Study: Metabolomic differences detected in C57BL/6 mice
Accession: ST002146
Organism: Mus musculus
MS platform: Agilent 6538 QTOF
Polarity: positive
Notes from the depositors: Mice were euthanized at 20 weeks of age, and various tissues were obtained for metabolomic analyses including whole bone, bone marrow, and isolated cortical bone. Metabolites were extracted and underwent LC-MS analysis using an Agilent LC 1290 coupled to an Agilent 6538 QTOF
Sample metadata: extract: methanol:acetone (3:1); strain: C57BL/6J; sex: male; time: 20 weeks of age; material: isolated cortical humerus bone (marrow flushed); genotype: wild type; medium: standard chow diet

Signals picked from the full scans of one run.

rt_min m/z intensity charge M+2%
2.48 291.133 2.5e3 - -
2.48 780.857 2.4e3 - -
2.48 407.217 2.3e3 - -
2.48 1008.780 2.2e3 - -
2.48 333.144 1.9e3 - -
2.48 511.209 1.8e3 - -
2.48 480.277 1.6e3 - -
2.48 1052.793 1.4e3 - -
2.50 198.125 4.1e3 - -
2.50 354.958 3.1e3 - -
2.50 940.786 3.0e3 - -
2.50 404.926 2.2e3 - -
2.50 901.540 2.1e3 - -
2.50 465.260 2.0e3 - -
2.50 695.878 1.4e3 - -
2.50 982.795 1.2e3 - -
2.52 344.222 9.7e3 - -
2.52 1021.617 6.2e3 1 31
2.52 583.873 5.2e3 - -
2.52 319.953 3.6e3 - -
2.52 651.855 3.6e3 - -
2.52 787.831 3.5e3 - -
2.52 462.264 3.1e3 - -
2.52 489.882 3.0e3 - -
2.52 472.913 2.6e3 - -
2.52 491.924 2.5e3 - -
2.52 625.854 2.4e3 - -
2.52 861.489 1.9e3 - -
2.52 643.888 1.8e3 - -
2.52 659.889 1.7e3 - -
2.52 437.867 1.7e3 - -
2.52 948.805 1.4e3 - -
2.54 116.106 7.5e3 - -
2.54 430.908 6.9e3 - -
2.54 362.917 6.7e3 - -
2.54 453.157 6.7e3 1 -
2.54 515.882 5.7e3 - -
2.54 200.950 5.1e3 - -
2.54 216.918 4.6e3 - -
2.54 719.843 4.4e3 - -
2.54 294.932 3.5e3 - -
2.54 702.850 3.2e3 - -
2.54 573.824 3.1e3 - -
2.54 423.211 2.9e3 - -
2.54 280.981 2.7e3 - -
2.54 256.957 2.5e3 - -
2.54 634.865 2.4e3 - -
2.54 523.915 2.4e3 - -
2.54 991.788 2.2e3 - -
2.54 497.315 1.8e3 - -
2.54 229.149 1.6e3 - -
2.57 302.965 8.8e3 - -
2.57 242.922 7.8e3 - -
2.57 453.164 7.1e3 1 -
2.57 370.951 5.4e3 - -
2.57 250.950 5.0e3 - -
2.57 566.880 3.7e3 - -
2.57 523.804 3.6e3 - -
2.57 327.065 3.4e3 - -
2.57 555.232 3.3e3 - -
2.57 438.937 3.2e3 - -
2.57 415.186 3.2e3 - -
2.57 514.303 2.8e3 - -
2.57 336.925 2.6e3 - -
2.57 557.874 2.3e3 - -
2.57 106.948 2.1e3 - -
2.57 559.913 2.0e3 - -
2.57 591.900 2.0e3 - -
2.57 542.919 1.9e3 - -
2.57 967.835 1.5e3 - -
2.57 780.867 1.5e3 - -
2.59 461.188 6.0e3 - -
2.59 455.930 3.6e3 - -
2.59 326.373 2.6e3 - -
2.59 474.934 2.2e3 - -
2.59 627.901 2.1e3 - -
2.59 506.924 2.0e3 - -
2.59 534.282 1.6e3 - -
2.59 174.934 1.4e3 - -
2.59 146.115 1.4e3 - -
2.61 394.324 5.6e3 - -
2.61 208.152 4.4e3 - -
2.61 685.350 3.2e3 - -
2.61 1007.581 2.7e3 1 -
2.61 518.334 2.7e3 - -
2.61 527.328 1.6e3 - -
2.61 194.161 1.5e3 - -
2.64 338.964 6.4e3 - -
2.64 504.820 4.2e3 2 -
2.64 151.121 3.9e3 - -
2.64 505.797 3.2e3 - -
2.64 576.893 2.4e3 - -
2.64 512.326 2.2e3 - -
2.64 974.619 1.8e3 - -
2.64 605.918 1.6e3 - -
2.64 644.886 1.3e3 - -
2.64 403.003 1.3e3 - -
2.66 573.315 4.5e3 1 -
2.66 605.267 4.0e3 1 -
2.66 259.909 3.4e3 - -
2.66 495.827 3.3e3 - -
2.66 263.070 3.3e3 - -
2.66 972.634 2.1e3 - -
2.66 392.999 1.8e3 - -
2.66 399.305 1.5e3 - -
2.66 477.971 1.4e3 - -
2.68 449.021 9.8e3 1 -
2.68 516.261 6.0e3 2 -
2.68 200.970 2.5e3 - -
2.68 537.930 2.1e3 - -
2.68 601.986 2.0e3 - -
2.68 627.962 1.5e3 - -
2.68 737.954 1.3e3 - -
2.70 398.020 6.8e3 - -
2.70 551.820 5.7e3 - -
2.70 123.939 5.5e3 - -
2.70 905.510 4.1e3 1 -
2.70 433.200 3.7e3 - -
2.70 466.010 2.9e3 - -
2.70 333.969 2.7e3 - -
2.70 945.566 2.7e3 1 -
2.70 464.248 2.5e3 - -
2.70 423.999 2.4e3 - -
2.70 485.781 2.1e3 - -
2.70 165.135 2.0e3 - -
2.70 669.969 1.8e3 - -
2.70 493.306 1.5e3 - -
2.73 484.279 9.1e3 2 -
2.73 139.104 7.5e3 - -
2.73 581.304 3.1e3 2 -
2.73 483.002 2.9e3 - -
2.73 428.997 2.9e3 - -
2.73 473.813 2.8e3 2 -
2.73 376.039 2.8e3 - -
2.73 533.993 2.5e3 - -
2.73 220.958 1.8e3 - -
2.73 641.014 1.6e3 - -
2.75 357.143 8.8e3 - -
2.75 174.998 6.2e3 - -
2.75 387.133 4.7e3 - -
2.75 548.842 4.4e3 2 -
2.75 169.032 3.8e3 - -
2.75 556.044 3.7e3 - -
2.75 343.126 3.5e3 - -
2.75 503.056 3.5e3 - -
2.75 413.997 3.2e3 - -
2.75 385.171 2.9e3 - -
2.75 139.910 2.7e3 - -
2.75 282.271 2.3e3 - -
2.75 214.951 2.1e3 - -
2.75 177.107 1.8e3 - -
2.75 141.105 1.8e3 - -
2.75 498.977 1.7e3 - -
2.75 556.831 1.7e3 - -
2.77 166.128 9.0e3 - -
2.77 559.806 3.5e3 3 -
2.77 133.084 3.3e3 - -
2.77 344.997 3.2e3 - -
2.77 549.828 3.0e3 2 -
2.77 162.056 2.8e3 - -
2.77 624.029 1.8e3 - -
2.77 386.989 1.6e3 - -
2.77 529.030 1.5e3 - -
2.77 644.117 1.4e3 - -
2.79 471.069 8.0e3 - -
2.79 553.308 6.6e3 - -
2.79 599.259 6.2e3 1 -
2.79 545.312 5.9e3 - -
2.79 541.833 5.9e3 - -
2.79 371.011 5.3e3 - -
2.79 549.820 2.7e3 2 -
2.79 688.084 2.3e3 - -
2.79 572.017 2.3e3 - -
2.79 519.023 2.2e3 - -
2.79 298.340 2.0e3 - -
2.79 714.060 2.0e3 - -
2.79 550.620 1.9e3 - -
2.79 503.813 1.8e3 - -
2.79 512.082 1.8e3 - -
2.79 617.340 1.8e3 - -
2.79 577.002 1.5e3 - -
2.79 511.311 1.3e3 - -
2.82 471.062 9.2e3 1 -
2.82 166.133 8.1e3 1 -
2.82 603.105 6.3e3 1 -
2.82 581.120 5.2e3 1 -
2.82 526.833 4.9e3 2 -
2.82 233.056 3.8e3 - -
2.82 269.083 3.7e3 - -
2.82 464.990 3.3e3 - -
2.82 487.038 2.9e3 - -
2.82 562.360 2.9e3 2 -
2.82 629.086 2.6e3 - -
2.82 554.364 2.4e3 - -
2.82 573.207 2.3e3 - -
2.82 449.190 1.9e3 - -
2.82 422.982 1.8e3 - -
2.82 582.017 1.7e3 - -
2.82 745.351 1.6e3 - -
2.82 481.070 1.3e3 - -
